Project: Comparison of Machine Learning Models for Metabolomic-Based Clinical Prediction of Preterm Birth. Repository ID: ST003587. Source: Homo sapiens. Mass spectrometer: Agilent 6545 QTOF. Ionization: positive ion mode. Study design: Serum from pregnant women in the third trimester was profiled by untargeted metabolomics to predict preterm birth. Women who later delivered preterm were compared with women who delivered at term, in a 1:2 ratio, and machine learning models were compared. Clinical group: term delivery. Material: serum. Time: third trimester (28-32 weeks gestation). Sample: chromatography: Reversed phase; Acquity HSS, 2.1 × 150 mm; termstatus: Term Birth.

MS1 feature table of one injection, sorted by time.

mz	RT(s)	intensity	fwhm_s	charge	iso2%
326.216	691	8.0e2	5	-	-
625.928	691	7.0e2	13	-	-
512.413	691	6.4e2	7	-	-
517.369	691	1.7e3	6	-	-
348.288	692	2.9e3	5	1	-
533.346	692	2.5e3	13	-	-
628.908	692	8.9e2	14	-	-
438.286	693	1.3e3	10	2	-
473.343	693	1.4e3	6	1	-
429.317	695	1.6e3	6	1	-
385.291	697	8.1e2	6	-	-
341.265	697	6.6e2	7	-	-
512.501	697	1.9e3	6	1	-
511.333	698	1.9e3	13	2	-
431.275	698	8.0e2	11	-	-
603.915	698	6.9e2	13	2	-
315.228	699	2.8e3	4	1	-
606.393	699	1.3e3	13	1	-
508.855	699	9.3e2	12	2	-
331.223	699	1.1e3	5	1	-
425.212	700	6.6e2	5	-	-
606.895	700	8.1e2	15	-	-
228.232	701	5.9e2	4	-	-
416.273	702	6.4e2	10	-	-
311.218	702	1.2e3	4	-	-
103.955	702	2.0e3	87	-	-
493.275	704	8.4e2	4	-	-
338.304	705	9.4e2	4	-	-
429.317	705	8.1e2	4	-	-
584.882	705	7.8e2	11	2	-
297.239	706	1.9e3	5	1	-
327.228	706	1.9e3	4	1	-
341.265	706	1.6e3	4	-	-
385.291	706	1.1e3	4	-	-
584.380	707	1.3e3	12	-	-
199.169	707	2.3e3	4	1	-
332.278	707	1.8e3	5	1	-
111.116	708	1.5e3	4	-	-
481.349	708	7.2e2	4	-	-
489.320	708	1.3e3	12	-	-
581.902	708	6.9e2	14	-	-
486.842	709	6.9e2	11	-	-
465.353	710	8.3e2	4	-	-
303.230	710	7.2e2	4	-	-
489.822	710	6.6e2	12	-	-
313.234	711	9.8e2	4	-	-
359.150	711	9.5e2	3	-	-
336.310	711	7.9e2	4	-	-
333.241	711	6.7e2	4	-	-
657.427	712	6.1e2	14	2	-
105.953	713	7.9e2	90	-	-
146.980	715	3.3e3	93	-	-
472.304	715	1.0e3	3	-	-
449.227	715	5.9e2	3	-	-
279.231	716	6.9e2	4	-	-
335.150	716	1.8e3	4	1	40
562.367	716	1.1e3	13	-	-
329.244	716	1.4e3	5	1	-
496.361	716	1.4e3	3	1	-
352.320	717	1.1e3	5	1	-
473.286	717	2.2e3	4	1	-
466.533	717	1.5e3	7	1	-
317.244	719	6.6e2	5	-	-
467.306	719	6.6e2	10	2	-
467.371	719	6.6e2	5	-	-
355.280	720	1.2e3	9	-	-
663.462	720	6.6e2	8	-	-
378.356	720	6.4e2	5	-	-
311.254	721	1.8e3	9	1	-
512.428	722	9.1e2	4	-	-
305.246	722	9.0e2	6	-	-
489.353	722	3.7e3	3	1	-
540.533	722	2.6e3	7	1	-
350.304	722	1.1e3	7	-	-
619.437	722	9.9e2	7	1	-
327.228	722	2.0e3	5	1	-
531.364	722	9.9e2	2	-	-
511.335	722	7.6e2	3	-	-
460.362	722	3.5e3	4	1	-
509.379	722	2.0e3	3	1	-
226.950	722	9.7e2	4	-	-
90.976	722	7.2e2	4	-	-
459.267	723	2.6e3	3	-	-
533.379	723	1.3e3	5	1	-
463.337	723	1.0e3	3	-	-
326.161	723	7.7e2	4	-	-
485.320	723	6.3e2	4	-	-
487.338	723	1.1e3	4	-	-
491.368	723	9.5e2	4	1	-
461.321	723	8.1e2	4	-	-
343.223	723	6.4e2	4	-	-
507.363	723	7.0e2	7	-	-
575.411	724	1.6e3	7	1	-
537.338	724	7.6e2	4	-	-
485.111	724	4.0e3	3	1	23
507.292	724	1.2e3	5	-	-
508.186	724	1.6e3	3	1	26
475.337	724	8.1e2	6	1	-
531.382	725	1.5e3	7	-	-
526.429	725	7.9e2	7	-	-
540.354	725	6.6e2	14	2	-
530.367	726	7.1e2	4	-	-
487.357	727	1.5e3	7	1	-
570.455	727	6.9e2	7	-	-
443.332	728	1.7e3	7	1	-
124.087	729	1.2e3	94	-	-
422.382	729	5.9e2	7	-	-
378.356	729	6.8e2	7	-	-
399.306	732	9.6e2	8	-	-
373.210	732	3.3e3	5	1	-
518.341	732	6.0e2	15	-	-
329.246	733	4.1e3	4	1	-
333.275	733	9.0e2	6	-	-
441.198	733	7.1e2	6	-	-
453.153	733	5.9e2	5	-	-
356.350	734	7.0e2	6	-	-
509.380	734	1.5e3	4	1	-
123.091	734	1.3e3	168	-	-
433.254	734	9.9e2	3	-	-
563.354	734	6.1e2	4	-	-
352.177	736	3.3e3	5	1	32
311.150	736	1.2e3	6	-	-
535.396	736	1.0e3	4	-	-
516.367	736	6.7e2	6	-	-
111.020	737	6.1e2	127	-	-
380.314	738	1.6e3	4	1	-
520.580	738	7.7e2	12	1	-
467.274	739	8.8e2	5	-	-
490.351	739	4.2e3	3	1	-
98.961	740	2.5e3	13	-	-
832.576	740	6.4e2	3	1	-
378.298	741	8.2e2	4	-	-
809.500	741	2.0e3	3	1	-
355.223	741	6.8e2	4	-	-
437.192	741	9.2e2	6	-	-
515.369	741	7.7e2	6	-	-
364.164	742	1.1e3	6	-	-
487.337	742	1.0e3	5	1	-
305.247	742	4.5e3	4	1	-
349.210	742	1.7e3	3	1	-
539.368	742	9.3e2	3	-	-
513.352	742	7.2e2	5	-	-
140.068	742	1.4e3	3	-	-
557.378	742	1.0e3	4	1	-
485.321	742	7.9e2	4	1	-
535.395	743	2.3e3	5	-	-
417.197	743	8.7e2	4	-	-
508.580	743	7.2e2	10	-	-
511.335	743	6.3e2	5	-	-
541.384	743	6.0e2	4	-	-
429.152	743	9.1e2	6	-	-
365.160	743	7.5e2	5	-	-
257.225	745	6.6e2	3	-	-
737.443	745	6.1e2	2	-	-
317.246	746	1.5e3	4	1	-
99.968	746	1.3e3	5	-	-
145.954	746	8.8e2	5	-	-
115.964	746	7.1e2	6	-	-
139.987	747	8.8e2	6	-	-
381.202	747	7.8e2	5	-	-
186.980	747	1.6e3	5	-	-
140.995	747	8.7e2	6	-	-
100.956	747	7.9e2	7	-	-
637.303	747	6.3e2	4	-	-
548.392	748	1.2e3	4	1	-
340.164	748	9.6e2	7	-	-
568.564	748	8.1e2	10	1	-
727.273	749	2.6e3	3	1	-
525.317	749	2.3e3	3	1	-
341.159	749	6.6e2	7	-	-
451.300	749	6.6e2	4	-	-
343.221	749	1.0e3	3	-	-
405.153	749	1.2e3	7	-	-
533.378	749	1.2e3	4	-	-
90.976	749	8.4e2	5	-	-
559.394	750	3.5e3	4	1	-
513.353	750	3.1e3	3	1	-
485.320	750	2.7e3	3	1	-
511.335	750	1.8e3	4	1	-
507.363	750	1.5e3	4	1	-
491.368	750	1.3e3	4	-	-
633.467	750	1.2e3	3	1	-
437.192	750	1.1e3	8	-	-
539.368	750	8.7e2	4	-	-
529.346	750	8.3e2	4	-	-
517.384	750	8.3e2	7	-	-
707.374	750	7.4e2	3	-	-
325.209	750	6.2e2	3	-	-
461.321	750	1.5e3	3	1	-
515.368	750	1.5e3	4	1	-
281.247	750	1.1e3	4	-	-
579.359	750	1.0e3	3	1	-
475.337	750	9.3e2	4	-	-
507.302	750	7.7e2	3	-	-
581.376	750	7.5e2	4	-	-
338.169	750	2.1e3	7	-	-
558.471	750	6.8e2	4	-	-
483.304	750	6.1e2	3	-	-
537.351	750	5.9e2	3	-	-
561.410	751	3.9e3	4	1	17
